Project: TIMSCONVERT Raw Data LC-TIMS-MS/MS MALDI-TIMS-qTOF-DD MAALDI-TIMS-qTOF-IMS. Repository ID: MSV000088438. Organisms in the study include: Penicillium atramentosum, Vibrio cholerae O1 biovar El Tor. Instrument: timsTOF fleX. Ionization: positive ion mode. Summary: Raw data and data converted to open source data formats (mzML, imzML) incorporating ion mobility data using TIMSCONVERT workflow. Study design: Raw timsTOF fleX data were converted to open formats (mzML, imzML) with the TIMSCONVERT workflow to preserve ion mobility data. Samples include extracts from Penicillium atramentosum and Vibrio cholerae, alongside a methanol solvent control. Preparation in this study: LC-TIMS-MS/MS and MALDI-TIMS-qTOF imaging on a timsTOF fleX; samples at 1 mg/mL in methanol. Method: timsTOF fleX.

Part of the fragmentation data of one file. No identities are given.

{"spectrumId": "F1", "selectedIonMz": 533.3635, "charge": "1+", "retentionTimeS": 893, "msms": [[361.3265, 0.063], [389.2252, 0.056], [531.4269, 0.010], [533.3667, 1.000]]}

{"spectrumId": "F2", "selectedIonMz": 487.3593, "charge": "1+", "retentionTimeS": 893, "msms": [[204.0378, 0.151], [271.0576, 0.125], [351.2300, 0.133], [458.2132, 0.046], [469.3721, 0.128], [471.3290, 0.046], [487.3577, 0.274], [487.3612, 0.439], [487.3647, 1.000]]}

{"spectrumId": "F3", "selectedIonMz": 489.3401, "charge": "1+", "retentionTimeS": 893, "msms": [[189.0552, 0.070], [489.3377, 1.000], [489.3412, 0.489], [489.3447, 0.916]]}

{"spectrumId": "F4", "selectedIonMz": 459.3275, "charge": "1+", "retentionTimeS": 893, "msms": [[458.2943, 0.290], [459.1777, 0.086], [459.2759, 0.151], [459.2929, 0.269], [459.3030, 0.133], [459.3301, 0.262], [459.3335, 1.000], [459.3369, 0.735]]}

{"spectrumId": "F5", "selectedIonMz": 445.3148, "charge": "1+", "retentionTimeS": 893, "msms": [[265.0269, 0.065], [376.1952, 0.071], [377.2135, 0.052], [445.3091, 0.333], [445.3124, 0.342], [445.3157, 0.309], [445.3191, 1.000]]}

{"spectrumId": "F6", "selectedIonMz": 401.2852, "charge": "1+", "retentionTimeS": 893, "msms": [[200.0821, 0.653], [334.1704, 0.820], [390.7512, 1.000]]}

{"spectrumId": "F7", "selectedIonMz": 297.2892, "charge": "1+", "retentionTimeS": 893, "msms": [[100.1151, 0.124], [186.2217, 0.147], [186.2238, 0.110], [186.2281, 0.151], [187.2280, 0.083], [239.2428, 0.122], [294.0511, 0.046], [297.2928, 1.000]]}

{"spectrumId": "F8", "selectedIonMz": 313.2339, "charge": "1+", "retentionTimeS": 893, "msms": [[175.1099, 0.098], [313.2334, 0.319], [313.2362, 1.000]]}

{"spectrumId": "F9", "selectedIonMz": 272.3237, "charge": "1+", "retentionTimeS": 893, "msms": [[101.1169, 0.190], [186.2281, 0.128], [187.2301, 0.327], [188.2348, 0.081], [272.3261, 1.000]]}

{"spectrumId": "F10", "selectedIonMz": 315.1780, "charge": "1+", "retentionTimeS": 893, "msms": [[147.9153, 0.200], [161.0183, 0.430], [161.0985, 0.400], [178.0139, 0.220], [215.1277, 0.315], [244.0748, 0.265], [315.1746, 1.000]]}

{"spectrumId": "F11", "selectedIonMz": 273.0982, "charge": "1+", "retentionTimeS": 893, "msms": [[217.1070, 0.172], [243.0858, 0.330], [273.0959, 0.378], [273.0986, 1.000]]}

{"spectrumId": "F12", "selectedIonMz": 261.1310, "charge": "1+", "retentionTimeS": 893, "msms": [[261.1285, 0.190], [261.1310, 0.141], [261.1336, 1.000]]}

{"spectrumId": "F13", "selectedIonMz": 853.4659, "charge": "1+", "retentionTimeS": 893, "msms": [[97.1038, 0.167], [123.1175, 0.143], [142.0644, 0.161], [329.2661, 0.270], [449.2762, 0.161], [504.0481, 0.074], [591.3387, 0.190], [617.1301, 0.058], [710.3276, 0.087], [717.0612, 0.114], [798.4829, 0.243], [851.2509, 0.281], [851.5368, 0.085], [853.4608, 0.325], [853.4655, 0.254], [853.4700, 0.251], [853.4747, 1.000]]}

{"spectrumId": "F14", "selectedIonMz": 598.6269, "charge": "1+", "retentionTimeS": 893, "msms": [[598.6200, 0.282], [598.6238, 0.181], [598.6277, 1.000], [598.6316, 0.750], [598.6354, 0.273], [598.6393, 0.172]]}

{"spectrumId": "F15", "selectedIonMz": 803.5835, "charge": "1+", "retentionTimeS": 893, "msms": [[102.0998, 0.429], [115.1125, 0.948], [115.1142, 0.915], [115.1159, 0.674], [116.1201, 0.406], [117.0928, 0.693], [173.1581, 0.736], [214.1577, 0.637], [272.1931, 0.562], [272.6992, 0.552], [273.1848, 0.476], [298.7441, 0.557], [301.2074, 0.429], [301.2184, 1.000], [302.2230, 0.429], [327.7653, 0.415], [339.2274, 0.439], [359.2718, 0.519], [446.8276, 0.467], [786.0331, 0.476], [801.2404, 0.557], [803.5861, 0.467]]}

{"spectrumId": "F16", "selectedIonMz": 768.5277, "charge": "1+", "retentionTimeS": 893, "msms": [[99.0805, 0.391], [191.1272, 0.400], [431.3084, 0.400], [553.3716, 0.498], [766.4149, 0.542], [766.4193, 0.853], [766.4236, 0.866], [766.4280, 0.516], [766.4324, 0.547], [766.7606, 0.555], [766.8787, 0.733], [766.8918, 0.760], [767.0056, 0.862], [768.5206, 0.506], [768.5250, 1.000], [768.5294, 0.791], [768.5338, 0.573]]}

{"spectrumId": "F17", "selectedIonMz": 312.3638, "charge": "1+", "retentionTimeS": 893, "msms": [[312.3586, 0.351], [312.3642, 1.000], [312.3670, 0.798], [312.3698, 0.152], [312.3865, 0.120]]}

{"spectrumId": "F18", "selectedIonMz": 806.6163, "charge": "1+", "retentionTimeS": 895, "msms": [[128.1441, 0.068], [128.1459, 0.060], [129.1029, 0.046], [130.1591, 0.340], [130.1609, 1.000], [130.1627, 0.543], [131.1634, 0.080], [131.1652, 0.062], [131.1724, 0.028], [146.1180, 0.027], [146.1218, 0.026], [806.6172, 0.028]]}

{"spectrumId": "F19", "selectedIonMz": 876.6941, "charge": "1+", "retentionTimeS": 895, "msms": [[134.0989, 0.204], [200.2363, 0.475], [200.2386, 1.000], [200.2408, 0.458], [200.2430, 0.770], [201.2102, 0.024], [201.2394, 0.201], [201.2439, 0.223], [217.1117, 0.058], [226.9895, 0.024], [809.5551, 0.130]]}

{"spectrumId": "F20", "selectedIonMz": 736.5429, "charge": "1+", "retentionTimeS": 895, "msms": [[128.1190, 0.174], [211.0999, 0.242], [290.1054, 0.075], [407.3485, 0.196], [604.4413, 0.149], [677.4736, 0.640], [678.4611, 0.220], [678.4776, 0.301], [679.4370, 0.040], [679.4905, 0.065], [699.4529, 0.211], [734.5629, 0.227], [736.5344, 0.292], [736.5430, 1.000]]}

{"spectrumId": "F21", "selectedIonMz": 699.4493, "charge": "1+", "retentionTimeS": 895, "msms": [[409.3315, 0.021], [411.3546, 0.007], [423.3508, 0.016], [537.4877, 0.020], [680.4919, 0.011], [699.4529, 1.000]]}

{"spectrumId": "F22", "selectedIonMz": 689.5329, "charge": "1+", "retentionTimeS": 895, "msms": [[95.0853, 0.114], [107.0886, 0.097], [109.0682, 0.064], [109.0996, 0.106], [120.0906, 0.086], [151.1501, 0.101], [183.1742, 0.114], [299.2961, 0.088], [489.3517, 0.036], [619.5270, 0.063], [629.6293, 0.052], [687.4350, 0.059], [687.4391, 0.119], [687.4433, 0.269], [687.4474, 0.159], [687.4516, 0.165], [687.5427, 0.052], [687.5842, 0.036], [689.5289, 0.292], [689.5331, 0.903], [689.5372, 1.000], [689.5414, 0.361]]}

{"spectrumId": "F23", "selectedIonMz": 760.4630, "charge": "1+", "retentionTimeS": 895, "msms": [[105.0703, 0.629], [105.0720, 0.436], [105.0736, 0.274], [106.0754, 0.197], [115.1159, 0.201], [133.0870, 0.416], [177.1147, 0.245], [225.1315, 0.181], [361.2094, 0.209], [387.7955, 0.217], [415.3256, 0.207], [467.2758, 0.181], [473.0460, 0.207], [477.8078, 0.225], [744.7357, 0.189], [744.7486, 0.213], [758.4821, 0.250], [760.4549, 0.592], [760.4592, 0.237], [760.4636, 0.337], [760.4680, 1.000], [760.4724, 0.416]]}

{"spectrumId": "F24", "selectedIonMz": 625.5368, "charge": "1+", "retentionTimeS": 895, "msms": [[355.2842, 0.116], [625.5320, 0.222], [625.5399, 1.000], [625.5438, 0.264]]}

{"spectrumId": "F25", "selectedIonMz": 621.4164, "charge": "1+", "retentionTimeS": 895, "msms": [[119.0486, 0.187], [121.0658, 0.168], [148.0845, 0.129], [165.0923, 0.189], [468.1917, 0.063], [589.4380, 0.145], [603.4045, 0.194], [619.3658, 0.103], [619.4051, 0.119], [619.4405, 0.150], [621.4164, 0.427], [621.4243, 1.000]]}

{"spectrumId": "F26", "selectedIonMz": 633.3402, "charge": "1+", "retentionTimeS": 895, "msms": [[111.0427, 0.083], [142.0550, 0.090], [142.0625, 0.038], [156.0778, 0.044], [170.0983, 0.066], [189.0900, 0.084], [449.8257, 0.063], [467.2348, 0.059], [479.1974, 0.056], [564.2833, 0.013], [597.3062, 0.036], [631.3315, 0.059], [631.3752, 0.057], [633.3343, 0.138], [633.3383, 0.203], [633.3423, 0.355], [633.3463, 1.000]]}

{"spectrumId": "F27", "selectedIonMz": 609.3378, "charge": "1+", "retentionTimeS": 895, "msms": [[140.0449, 0.007], [309.0634, 0.012], [609.3387, 0.311], [609.3427, 1.000]]}

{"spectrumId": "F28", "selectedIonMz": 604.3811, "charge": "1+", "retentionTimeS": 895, "msms": [[121.0658, 0.268], [142.0606, 0.463], [163.0762, 0.751], [164.0787, 0.551], [177.1295, 0.980], [177.1505, 0.322], [178.1341, 0.434], [207.1033, 0.302], [263.1677, 0.902], [264.1710, 0.371], [391.3824, 0.219], [475.2310, 0.375], [475.2379, 1.000], [476.2340, 0.351], [531.2885, 0.171], [532.3052, 0.293], [586.3154, 0.263], [602.2095, 0.210], [602.3918, 0.673], [604.3753, 0.458], [604.3870, 0.985]]}

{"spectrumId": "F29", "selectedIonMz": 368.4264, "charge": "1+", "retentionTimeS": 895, "msms": [[198.1910, 0.042], [368.4261, 0.417], [368.4291, 1.000]]}

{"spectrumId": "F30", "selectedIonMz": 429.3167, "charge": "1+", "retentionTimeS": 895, "msms": [[150.0428, 0.078], [332.1255, 0.092], [362.1951, 0.105], [429.3219, 1.000]]}
